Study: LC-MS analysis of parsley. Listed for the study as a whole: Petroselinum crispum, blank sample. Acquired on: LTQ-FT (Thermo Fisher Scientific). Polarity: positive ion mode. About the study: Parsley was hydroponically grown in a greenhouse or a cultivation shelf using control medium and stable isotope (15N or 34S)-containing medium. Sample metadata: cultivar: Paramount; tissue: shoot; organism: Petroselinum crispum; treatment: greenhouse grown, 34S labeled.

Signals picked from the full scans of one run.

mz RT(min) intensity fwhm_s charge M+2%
639.1564 43.87 5.3e4 14 1 -
628.1882 43.87 2.3e4 14 - -
473.2020 43.91 4.1e4 18 1 -
714.3914 43.91 2.2e4 24 1 -
467.2255 43.94 8.8e4 16 1 10
474.3274 43.94 8.7e4 16 1 -
574.2502 43.94 5.0e4 14 1 -
549.1457 43.94 3.3e4 14 1 -
506.2997 43.94 2.6e4 14 - -
370.1862 43.97 9.2e4 14 1 -
540.3020 43.97 3.1e4 14 1 -
581.6105 44.01 3.0e4 18 - -
492.2079 44.04 9.3e4 14 1 -
475.2176 44.04 4.9e4 21 - -
482.2599 44.04 3.3e4 20 1 -
542.2602 44.04 3.3e4 14 1 -
457.2435 44.04 2.4e4 14 1 -
391.2845 44.07 2.3e4 184 - -
467.2489 44.07 2.3e4 28 1 -
501.2333 44.11 6.3e4 12 1 43
586.2497 44.11 5.1e4 14 1 -
592.2241 44.11 3.8e4 14 1 -
433.1131 44.11 2.9e4 14 1 -
720.2503 44.11 2.8e4 12 - -
526.2225 44.14 2.6e4 24 - -
638.2296 44.18 4.3e4 14 1 -
399.1650 44.18 2.9e4 16 1 -
734.2298 44.18 2.4e4 16 1 -
526.2369 44.21 3.0e4 14 - -
581.6289 44.21 2.8e4 16 - -
650.0535 44.21 2.5e4 14 - -
480.4801 44.21 2.1e4 16 - -
339.1071 44.25 2.5e4 16 1 -
538.2285 44.28 5.5e4 16 1 -
526.2170 44.31 2.9e4 12 - -
581.6071 44.31 2.8e4 14 - -
685.4011 44.31 2.8e4 24 - -
627.3227 44.31 2.6e4 16 1 -
613.9176 44.31 2.1e4 12 - -
339.1076 44.35 2.3e4 10 - -
696.3864 44.38 4.5e4 10 2 -
539.3431 44.38 4.5e4 81 - -
509.2232 44.38 3.8e4 14 1 -
529.2679 44.41 6.2e4 14 1 -
592.3365 44.41 5.8e4 14 1 -
585.2344 44.41 5.2e4 16 1 -
435.1289 44.41 2.9e4 16 1 -
362.1095 44.45 6.2e4 18 1 -
591.3596 44.45 2.2e4 14 1 -
622.3835 44.48 8.3e4 14 1 -
615.2812 44.48 6.9e4 14 1 11
666.3916 44.48 4.9e4 14 1 -
526.2296 44.48 2.9e4 14 - -
559.3151 44.48 2.3e4 14 1 -
611.1611 44.51 8.6e4 16 1 -
423.1289 44.51 4.7e4 14 1 -
748.2682 44.51 4.4e4 12 1 -
696.4387 44.51 4.2e4 12 1 -
637.1408 44.51 3.6e4 14 1 -
757.1979 44.55 5.1e4 14 1 -
667.1513 44.55 4.8e4 18 1 -
348.2018 44.55 2.9e4 22 - -
207.1016 44.58 5.7e4 12 1 -
790.3501 44.58 4.8e4 14 1 -
432.2229 44.58 3.2e4 12 - -
480.4841 44.58 2.2e4 20 - -
699.2656 44.61 4.8e4 30 1 -
765.2243 44.61 2.2e4 14 1 -
610.2346 44.65 2.2e4 20 - -
711.2879 44.68 4.7e4 18 1 -
574.2500 44.68 2.5e4 14 1 -
520.2029 44.68 2.3e4 10 - -
727.2088 44.71 8.4e4 16 1 8
353.1991 44.71 8.0e4 14 1 -
416.2676 44.71 7.9e4 16 1 -
371.2095 44.71 3.5e4 14 - -
1065.2743 44.71 2.8e4 16 1 -
488.3069 44.74 9.4e4 18 1 -
481.2050 44.74 8.9e4 16 1 -
611.2340 44.74 4.4e4 16 - -
581.6306 44.74 3.1e4 36 - -
526.2372 44.74 3.0e4 36 - -
550.3262 44.74 2.9e4 14 1 -
465.1030 44.74 2.5e4 14 - -
635.2718 44.74 2.3e4 16 1 -
697.1623 44.78 8.1e4 16 1 -
465.2304 44.78 2.5e4 12 - -
401.1809 44.81 6.1e4 20 1 -
650.0395 44.81 2.8e4 18 - -
526.2287 44.81 2.8e4 18 - -
613.9328 44.81 2.5e4 43 - -
478.1560 44.84 1.1e5 16 1 -
677.1935 44.84 6.6e4 16 1 -
497.1143 44.84 5.3e4 16 1 -
659.1830 44.84 3.4e4 16 1 -
492.1717 44.84 2.2e4 18 - -
1381.2832 44.84 2.1e4 12 - -
511.2521 44.88 9.9e4 14 1 -
518.3542 44.88 7.6e4 16 1 -
633.2402 44.88 6.1e4 16 1 -
526.2168 44.88 3.1e4 28 - -
613.9166 44.88 2.4e4 25 - -
690.6611 44.88 2.3e4 28 - -
480.4623 44.88 2.2e4 26 - -
495.2781 44.88 2.2e4 14 1 -
736.6972 44.88 2.1e4 10 - -
804.2361 44.91 2.9e4 12 1 -
740.2036 44.91 2.7e4 16 1 -
680.1656 44.95 6.9e4 14 1 -
685.1989 44.95 3.2e4 12 1 -
685.4015 44.95 3.0e4 37 1 -
465.2338 44.98 8.1e4 14 1 -
622.1990 44.98 5.0e4 16 1 -
482.2603 44.98 4.0e4 24 1 -
825.1741 44.98 2.4e4 23 1 -
460.1921 44.98 2.2e4 12 - -
389.1809 45.01 6.0e4 16 - -
482.2239 45.01 5.8e4 16 1 -
348.2019 45.01 2.5e4 8 - -
1026.5514 45.05 5.5e4 10 1 22
550.3230 45.05 4.2e4 14 1 -
634.2351 45.05 3.1e4 21 1 -
522.7564 45.05 3.1e4 12 2 -
581.5984 45.05 2.6e4 12 - -
699.3808 45.08 4.9e4 54 1 -
537.3278 45.08 3.1e4 16 - -
476.2129 45.15 9.6e4 14 1 -
585.3307 45.15 9.1e4 12 1 -
573.2945 45.15 4.7e4 14 1 -
629.2612 45.15 3.6e4 14 1 -
659.3081 45.15 3.5e4 12 1 -
666.4101 45.15 3.5e4 12 1 -
636.3631 45.15 3.3e4 15 1 -
475.2180 45.15 2.4e4 21 1 88
752.2618 45.19 3.0e4 13 1 -
648.2141 45.19 3.0e4 17 1 -
485.1294 45.19 2.8e4 12 - -
183.0863 45.19 2.2e4 14 - -
434.2024 45.22 5.8e4 19 1 -
511.1450 45.22 2.7e4 17 1 -
506.2236 45.29 7.4e4 19 1 -
781.2498 45.29 6.7e4 14 1 -
637.1406 45.29 6.6e4 17 1 8
697.3653 45.29 2.6e4 31 1 -
783.2453 45.33 1.0e5 14 1 10
701.3964 45.33 4.1e4 12 1 -
611.1612 45.36 3.0e4 28 - -
348.2018 45.39 6.6e4 19 1 -
569.1869 45.39 4.3e4 12 1 -
695.1229 45.39 3.3e4 15 1 -
430.2648 45.39 3.0e4 17 - -
695.2936 45.39 2.5e4 27 - -
520.2029 45.43 1.1e5 15 1 -
444.1866 45.43 4.8e4 15 1 -
427.1601 45.46 5.8e4 16 1 -
815.2156 45.46 2.6e4 44 - -
505.3374 45.50 3.1e4 15 1 -
484.3122 45.50 2.3e4 12 - -
865.3350 45.54 1.1e5 12 1 -
882.3614 45.54 4.2e4 10 1 -
473.2019 45.54 2.9e4 24 1 -
415.1601 45.57 9.0e4 20 1 -
771.4021 45.57 2.9e4 18 1 -
452.1192 45.57 2.5e4 16 - -
636.2144 45.57 2.3e4 16 1 -
862.2992 45.60 1.0e5 12 1 16
249.0603 45.60 6.2e4 12 1 -
290.0867 45.60 4.2e4 14 - -
526.2158 45.60 2.9e4 10 - -
678.2249 45.60 2.3e4 14 - -
724.2309 45.63 5.0e4 13 - -
526.2051 45.63 4.7e4 13 - -
453.1922 45.63 3.5e4 17 - -
395.0975 45.63 3.4e4 9 - -
662.1651 45.63 3.2e4 17 - -
552.5135 45.63 3.0e4 18 - -
736.6874 45.63 3.0e4 9 - -
920.3394 45.63 2.5e4 11 - -
1257.3763 45.63 2.4e4 13 - -
663.2141 45.63 2.2e4 11 - -
479.1038 45.66 7.2e4 15 - -
903.3154 45.66 7.1e4 13 1 -
526.2237 45.66 6.3e4 11 - -
650.0309 45.66 5.9e4 16 - -
739.2673 45.66 5.6e4 15 1 -
442.0256 45.66 3.5e4 11 - -
493.1323 45.66 2.6e4 17 - -
530.1878 45.66 2.6e4 15 - -
356.4733 45.66 2.2e4 11 - -
651.1566 45.69 1.1e5 11 1 -
415.2360 45.69 7.6e4 13 1 -
581.6222 45.69 6.2e4 6 - -
526.2320 45.69 5.8e4 6 - -
613.9341 45.69 4.8e4 23 - -
377.0869 45.69 4.3e4 19 - -
736.7174 45.69 4.1e4 20 - -
480.4754 45.69 3.9e4 18 - -
509.1063 45.69 3.6e4 18 - -
552.5451 45.69 3.4e4 23 - -
595.1871 45.69 3.2e4 13 - -
537.1461 45.69 3.2e4 15 - -
488.1548 45.69 3.1e4 21 - -
515.1249 45.69 3.1e4 17 - -
538.1412 45.69 3.0e4 15 - -
442.0387 45.69 2.6e4 11 - -
461.0931 45.69 2.5e4 11 - -
803.2105 45.69 2.5e4 11 - -
437.2178 45.69 2.4e4 15 - -
789.3358 45.69 2.3e4 31 - -
661.1624 45.72 9.9e4 17 - -
271.0814 45.72 7.9e4 12 - -
534.3370 45.72 6.8e4 17 1 -
555.2786 45.72 5.1e4 13 - -
1295.3571 45.72 3.3e4 13 1 -
534.3231 45.72 2.9e4 13 - -
504.2916 45.72 2.9e4 17 - -
471.1298 45.72 2.8e4 19 1 -
861.2529 45.72 2.7e4 9 1 -
1370.4258 45.72 2.4e4 13 1 -
817.2687 45.72 2.1e4 9 - -
487.2755 45.76 1.0e5 15 1 -
573.1670 45.76 6.4e4 15 1 -
562.3807 45.76 6.4e4 17 1 -
631.2091 45.76 6.1e4 13 - -
629.3574 45.76 4.4e4 11 - -
480.4840 45.76 3.8e4 21 - -
341.1385 45.76 3.7e4 13 - -
1312.3825 45.76 3.0e4 13 - -
442.0451 45.76 2.4e4 21 - -
488.1873 45.76 2.1e4 17 - -
665.2834 45.79 9.8e4 13 1 -
433.1132 45.79 4.9e4 8 - -
532.3336 45.79 4.1e4 19 - -
363.0912 45.79 3.3e4 16 - -
906.3623 45.79 3.0e4 13 - -
1353.3983 45.79 2.9e4 11 1 -
523.3488 45.79 2.6e4 18 - -
577.1772 45.79 2.5e4 9 - -
525.2318 45.79 2.2e4 17 - -
581.6107 45.82 7.3e4 12 - -
526.2212 45.82 6.6e4 10 - -
650.0358 45.82 5.9e4 12 - -
617.3212 45.82 5.8e4 14 - -
613.9219 45.82 5.3e4 18 - -
480.4658 45.82 4.9e4 12 - -
565.1220 45.82 4.1e4 17 - -
552.5334 45.82 4.0e4 25 - -
566.1289 45.82 3.5e4 8 - -
1105.0329 45.82 3.4e4 15 - -
442.0298 45.82 3.3e4 14 - -
348.1259 45.82 3.2e4 12 - -
409.2860 45.82 3.0e4 18 - -
451.0642 45.82 2.3e4 21 - -
381.0599 45.82 2.2e4 32 - -
458.1662 45.85 5.4e4 25 1 -
526.2353 45.85 4.9e4 19 - -
696.4399 45.85 4.5e4 14 1 -
650.0536 45.85 4.3e4 23 - -
480.4769 45.85 4.1e4 17 - -
113.0333 45.85 2.5e4 8 - -
680.3899 45.85 2.2e4 12 - -
409.2946 45.85 2.1e4 25 - -
581.6443 45.89 3.9e4 8 - -
522.2919 45.89 3.1e4 10 - -
589.1930 45.92 9.0e4 23 1 -
581.6270 45.92 5.2e4 13 - -
566.1733 45.95 6.7e4 25 - -
526.2412 45.95 5.2e4 8 - -
581.6336 45.95 5.1e4 8 - -
613.9434 45.95 3.9e4 13 - -
113.0333 45.95 3.9e4 8 - -
736.7293 45.95 3.2e4 10 - -
552.5525 45.95 3.0e4 10 - -
1411.8886 45.98 2.4e4 17 - -
562.7966 45.98 2.1e4 23 - -
526.2174 46.01 5.7e4 17 - -
613.9168 46.01 4.3e4 17 - -
271.0604 46.01 3.3e4 15 - -
565.1136 46.01 2.4e4 23 1 -
567.5318 46.01 2.2e4 21 - -
650.0319 46.04 5.1e4 15 - -
1105.0296 46.04 2.6e4 9 - -
450.1978 46.07 1.1e5 19 - -
415.1607 46.07 6.2e4 17 1 -
581.6156 46.07 5.6e4 13 - -
671.2565 46.07 5.1e4 20 1 -
526.2250 46.07 4.8e4 9 - -
561.1742 46.07 3.0e4 17 - -
697.2000 46.07 2.2e4 23 - -
1129.1890 46.10 4.5e4 31 1 21
688.2834 46.10 2.4e4 21 - -
1129.2424 46.14 1.2e5 31 1 22
526.2116 46.14 3.9e4 49 - -
650.0238 46.14 3.5e4 15 - -
552.5251 46.14 2.5e4 21 - -
581.6033 46.17 3.9e4 14 - -
690.6508 46.17 3.1e4 21 - -
480.4583 46.17 2.7e4 14 - -
736.6921 46.17 2.7e4 21 - -
664.0742 46.17 2.2e4 10 - -
371.2068 46.21 5.1e4 8 1 -
484.2762 46.21 3.4e4 14 - -
482.2605 46.21 3.1e4 16 1 -
183.0864 46.21 2.7e4 108 - -
339.0921 46.21 2.1e4 10 - -
484.2397 46.24 4.6e4 12 1 -
526.1962 46.24 3.4e4 10 - -
650.0054 46.24 3.1e4 8 - -
613.8961 46.24 2.5e4 16 - -
480.4422 46.24 2.4e4 14 - -
690.6291 46.24 2.1e4 16 - -
681.1678 46.28 3.1e4 18 - -
475.2182 46.31 3.4e4 18 1 -
873.2113 46.34 7.2e4 13 1 11
526.2204 46.34 3.4e4 12 - -
725.1581 46.34 3.3e4 14 1 -
474.2915 46.37 4.0e4 15 - -
609.2190 46.37 3.8e4 15 1 -
360.1655 46.37 2.3e4 13 - -
783.2002 46.40 6.7e4 17 1 -
611.2346 46.40 6.5e4 17 1 -
803.2411 46.40 3.6e4 13 1 -
628.2616 46.40 3.5e4 13 1 -
661.3476 46.40 3.0e4 13 - -
613.9301 46.40 2.6e4 11 - -
506.2241 46.40 2.5e4 17 - -
853.2417 46.40 2.2e4 11 1 -
411.1290 46.43 5.7e4 19 1 -
526.2387 46.43 3.7e4 7 - -
650.0561 46.43 3.3e4 9 - -
613.9409 46.43 2.9e4 17 - -
484.3123 46.43 2.4e4 7 - -
736.7301 46.43 2.2e4 9 - -
677.1940 46.43 2.2e4 17 - -
467.2857 46.46 4.9e4 15 1 -
462.2341 46.46 4.3e4 15 1 -
477.2835 46.46 4.1e4 8 - -
606.4071 46.46 4.1e4 15 1 -
874.2998 46.46 4.0e4 13 1 -
581.6282 46.46 4.0e4 15 - -
503.1920 46.46 3.4e4 17 1 -
690.6721 46.46 2.5e4 23 - -
857.2735 46.46 2.5e4 13 1 -
578.3601 46.49 5.2e4 15 1 -
599.3052 46.49 4.8e4 14 1 -
650.0316 46.49 3.5e4 10 - -
690.6583 46.49 2.3e4 29 - -
526.2188 46.53 3.6e4 14 - -
481.2446 46.53 3.5e4 16 1 -
480.4556 46.53 2.6e4 23 - -
883.2525 46.53 2.4e4 12 - -
578.3445 46.53 2.3e4 15 - -
504.3207 46.56 1.1e5 16 1 -
497.2187 46.56 8.0e4 18 1 5
695.2941 46.56 6.5e4 21 1 -
1023.3014 46.56 6.0e4 14 1 18
459.2626 46.56 5.2e4 18 1 -
476.2986 46.56 4.0e4 16 1 84
531.3019 46.56 2.8e4 16 - -
503.3222 46.56 2.5e4 16 - -
565.1265 46.56 2.3e4 20 - -
581.6195 46.59 4.1e4 12 - -
463.1242 46.59 3.8e4 16 1 -
650.0431 46.59 3.8e4 10 - -
613.9298 46.59 3.4e4 14 - -
480.4667 46.59 2.9e4 61 - -
736.7154 46.59 2.7e4 24 - -
552.5413 46.59 2.3e4 19 - -
613.9122 46.63 2.9e4 28 - -
596.1538 46.66 5.0e4 16 - -
545.1875 46.66 3.2e4 14 1 -
1189.2575 46.66 2.8e4 12 1 24
1043.2707 46.66 2.2e4 10 1 -
562.2139 46.69 8.8e4 16 1 9
1065.3120 46.69 2.7e4 14 1 -
526.2019 46.69 2.4e4 10 - -
610.3079 46.69 2.4e4 16 - -
613.8985 46.69 2.1e4 11 - -
425.0930 46.73 2.1e4 19 - -
307.1025 46.76 9.0e4 11 1 -
612.2509 46.76 4.4e4 15 1 -
699.3816 46.76 2.7e4 21 1 -
933.2323 46.76 2.6e4 15 1 -
624.2298 46.76 2.5e4 13 - -
589.1924 46.80 6.1e4 17 1 -
430.1348 46.80 4.0e4 23 1 -
903.2218 46.80 3.6e4 17 1 -
391.2847 46.80 2.2e4 55 - -
770.4576 46.83 4.0e4 15 1 -
1231.3015 46.83 2.1e4 9 1 39
398.2176 46.87 7.2e4 17 1 -
845.4399 46.87 5.2e4 16 1 -
813.2101 46.91 8.0e4 15 1 -
1261.3127 46.91 7.9e4 13 1 27
581.6213 46.91 3.3e4 26 - -
862.4663 46.91 3.1e4 15 1 -
526.2307 46.91 3.0e4 26 - -
635.2725 46.91 2.9e4 74 - -
480.4719 46.91 2.1e4 28 - -
508.2395 46.94 3.7e4 14 1 -
